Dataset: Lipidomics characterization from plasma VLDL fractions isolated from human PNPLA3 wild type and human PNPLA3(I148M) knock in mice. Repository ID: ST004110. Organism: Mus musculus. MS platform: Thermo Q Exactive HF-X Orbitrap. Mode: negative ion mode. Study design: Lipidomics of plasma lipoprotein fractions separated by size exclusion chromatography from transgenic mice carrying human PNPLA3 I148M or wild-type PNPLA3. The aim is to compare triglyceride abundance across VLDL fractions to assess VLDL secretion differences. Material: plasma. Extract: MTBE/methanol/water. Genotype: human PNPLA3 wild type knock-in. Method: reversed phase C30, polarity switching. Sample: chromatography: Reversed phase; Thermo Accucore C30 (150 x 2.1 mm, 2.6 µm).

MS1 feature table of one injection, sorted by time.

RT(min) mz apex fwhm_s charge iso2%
14.61 472.911 8.3e4 25 - -
14.61 731.624 7.9e4 34 - -
14.61 202.918 7.5e4 21 - -
14.61 830.157 7.4e4 7 - -
14.61 554.939 7.3e4 8 - -
14.61 230.041 7.1e4 55 - -
14.61 981.593 7.1e4 7 - -
14.61 239.067 6.6e4 7 - -
14.61 844.948 6.2e4 10 - -
14.63 470.939 2.4e5 26 - -
14.63 540.858 1.8e5 45 - -
14.63 207.654 1.6e5 11 - -
14.63 793.630 1.6e5 5 1 -
14.63 820.564 1.3e5 12 1 81
14.63 207.899 1.3e5 11 - -
14.63 458.895 1.1e5 11 - -
14.63 209.154 1.0e5 14 - -
14.63 207.905 9.8e4 11 - -
14.63 542.855 9.0e4 50 - -
14.63 294.179 9.0e4 6 - -
14.63 852.965 8.6e4 13 - -
14.63 329.158 8.4e4 73 - -
14.63 555.499 7.3e4 13 - -
14.63 532.931 6.7e4 8 - -
14.63 888.550 6.2e4 10 - -
14.63 503.907 6.1e4 9 - -
14.63 847.582 6.1e4 6 - -
14.63 566.892 5.9e4 6 - -
14.64 207.648 2.4e5 11 - -
14.64 554.874 2.2e5 12 - -
14.64 218.078 1.0e5 54 - -
14.64 504.878 9.4e4 11 - -
14.64 248.730 8.2e4 10 - -
14.64 355.124 8.2e4 8 - -
14.64 1102.543 7.5e4 10 - -
14.64 470.913 6.9e4 11 - -
14.64 548.948 6.4e4 17 - -
14.66 484.955 2.0e5 26 - -
14.66 770.571 1.7e5 9 1 -
14.66 472.936 1.4e5 15 - -
14.66 290.119 1.2e5 41 - -
14.66 480.961 1.1e5 23 - -
14.66 247.796 8.6e4 30 - -
14.66 522.910 8.4e4 32 - -
14.66 385.134 8.2e4 26 - -
14.66 239.903 7.9e4 4 - -
14.66 400.109 7.9e4 56 - -
14.67 690.956 1.3e5 12 - -
14.67 457.167 1.1e5 18 - -
14.67 527.467 1.0e5 53 - -
14.67 534.867 7.5e4 11 - -
14.67 236.106 7.1e4 5 - -
14.69 456.898 1.2e5 15 - -
14.69 834.530 8.6e4 4 - -
14.69 343.174 6.7e4 8 - -
14.69 249.214 6.4e4 8 - -
14.70 429.135 7.9e4 9 - -
14.70 548.882 6.0e4 10 - -
14.75 878.594 7.4e4 11 - -
14.76 249.009 1.8e5 7 - -
14.76 248.830 1.1e5 34 - -
14.76 495.479 6.5e4 16 - -
14.78 414.125 1.6e5 53 - -
14.78 249.014 1.0e5 11 - -
14.78 862.599 8.5e4 9 - -
14.78 634.881 6.4e4 37 - -
14.78 375.164 6.0e4 7 - -
14.79 840.946 7.6e4 13 - -
14.81 237.076 9.3e4 53 - -
14.81 701.586 6.2e4 7 - -
14.82 337.906 9.1e4 26 - -
14.83 249.119 1.0e5 34 - -
14.83 331.113 6.6e4 8 - -
14.85 231.048 6.7e4 26 - -
14.85 428.102 6.5e4 12 - -
14.85 301.526 6.1e4 26 - -
14.87 356.901 2.1e5 6 - -
14.87 756.946 1.1e5 19 - -
14.87 350.868 9.7e4 5 - -
14.88 560.876 2.0e5 9 - -
14.88 280.090 1.2e5 48 - -
14.88 358.899 1.0e5 13 - -
14.88 358.086 7.1e4 5 - -
14.88 371.901 6.7e4 13 - -
14.90 225.897 8.0e4 38 - -
14.90 758.943 6.9e4 12 - -
14.91 892.609 1.1e5 10 - -
14.92 311.169 9.3e4 17 - -
14.94 384.949 7.5e4 12 - -
14.94 1007.898 6.8e4 12 - -
14.94 840.614 6.4e4 12 - -
14.97 590.898 6.4e4 21 - -
14.98 362.941 7.7e4 53 - -
14.98 292.090 7.7e4 7 - -
14.98 868.608 7.2e4 9 - -
15.01 427.156 6.3e4 9 - -
15.01 393.943 6.2e4 9 - -
15.03 248.949 2.5e5 50 - -
15.03 818.593 1.7e5 13 1 -
15.04 231.110 7.6e4 38 - -
15.06 880.608 1.8e5 11 1 -
15.06 248.730 1.1e5 18 - -
15.06 209.154 6.5e4 14 - -
15.07 658.821 8.7e4 20 - -
15.07 701.585 6.0e4 20 - -
15.09 314.109 7.4e4 13 - -
15.09 719.587 6.3e4 5 - -
15.09 294.179 6.2e4 7 - -
15.09 527.467 6.1e4 21 - -
15.09 499.436 6.0e4 13 - -
15.10 756.946 9.9e4 9 - -
15.10 642.807 8.6e4 38 - -
15.10 331.113 6.5e4 6 - -
15.12 924.597 1.5e5 11 1 -
15.12 864.614 1.1e5 13 1 -
15.12 329.158 9.8e4 12 - -
15.12 385.135 6.4e4 13 - -
15.15 576.883 6.7e4 8 - -
15.15 602.854 6.5e4 6 - -
15.16 582.882 8.7e4 19 - -
15.16 239.903 7.8e4 16 - -
15.17 802.564 7.3e4 6 - -
15.17 427.156 7.3e4 6 - -
15.19 212.911 2.8e5 8 - -
15.19 232.932 1.0e5 17 - -
15.19 238.008 9.5e4 33 - -
15.19 245.989 6.9e4 8 - -
15.19 690.956 6.9e4 9 - -
15.21 249.010 1.6e5 9 - -
15.21 844.608 9.4e4 17 - -
15.21 259.936 8.2e4 17 - -
15.21 458.895 6.5e4 17 - -
15.24 236.930 1.3e5 81 - -
15.25 790.598 2.2e5 20 1 -
15.27 248.945 2.8e5 23 - -
15.27 248.830 1.1e5 19 - -
15.28 764.581 1.2e5 12 - -
15.28 425.400 1.2e5 11 - -
15.28 230.098 7.3e4 9 - -
15.28 337.906 7.1e4 43 - -
15.30 868.609 2.2e5 11 1 -
15.30 352.854 9.2e4 9 - -
15.30 500.906 9.0e4 9 - -
15.30 386.130 6.7e4 17 - -
15.31 224.864 1.3e5 28 - -
15.31 249.120 9.1e4 12 - -
15.31 216.118 7.0e4 23 - -
15.31 313.047 6.4e4 7 - -
15.33 248.937 1.7e5 6 - -
15.33 514.894 1.2e5 33 - -
15.34 768.555 8.0e4 5 - -
15.34 509.495 6.0e4 9 - -
15.36 403.093 1.2e5 13 - -
15.37 466.945 6.1e4 21 - -
15.40 304.914 9.5e4 51 - -
15.40 840.945 9.3e4 33 - -
15.40 495.479 8.9e4 55 - -
15.40 247.796 8.0e4 27 - -
15.40 511.474 6.0e4 24 - -
15.40 844.549 5.9e4 5 - -
15.42 288.936 8.0e4 44 - -
15.42 534.932 6.7e4 7 - -
15.43 550.945 9.8e4 12 - -
15.43 640.810 7.9e4 12 - -
15.45 472.936 6.4e4 13 - -
15.45 634.881 6.1e4 4 - -
15.46 573.890 6.4e4 15 - -
15.48 560.876 1.0e5 8 - -
15.48 358.899 7.7e4 5 - -
15.51 249.010 1.9e5 29 - -
15.51 841.616 9.2e4 12 - -
15.51 301.524 6.6e4 6 - -
15.52 219.098 8.4e4 29 - -
15.52 413.091 8.3e4 55 - -
15.52 709.648 7.7e4 55 - -
15.54 224.861 1.3e5 33 - -
15.54 616.870 6.4e4 11 - -
15.55 203.060 7.1e4 20 - -
15.55 427.156 6.8e4 21 - -
15.55 346.997 6.2e4 20 - -
15.57 285.909 7.0e4 13 - -
15.58 527.467 9.0e4 8 - -
15.58 690.955 6.8e4 9 - -
15.58 301.115 6.5e4 11 - -
15.60 228.905 1.1e5 17 - -
15.60 399.960 6.8e4 8 - -
15.61 701.585 7.6e4 27 - -
15.61 371.902 7.1e4 19 - -
15.64 840.613 1.3e5 18 - -
15.64 384.949 8.4e4 45 - -
15.64 582.882 6.6e4 13 - -
15.66 638.813 7.7e4 5 - -
15.66 762.602 7.1e4 8 - -
15.69 249.119 1.0e5 31 - -
15.72 230.041 7.8e4 22 - -
15.72 292.090 7.3e4 8 - -
15.72 227.028 6.6e4 24 - -
15.72 273.120 6.2e4 24 - -
15.73 658.819 6.2e4 8 - -
15.76 455.411 5.9e4 12 - -
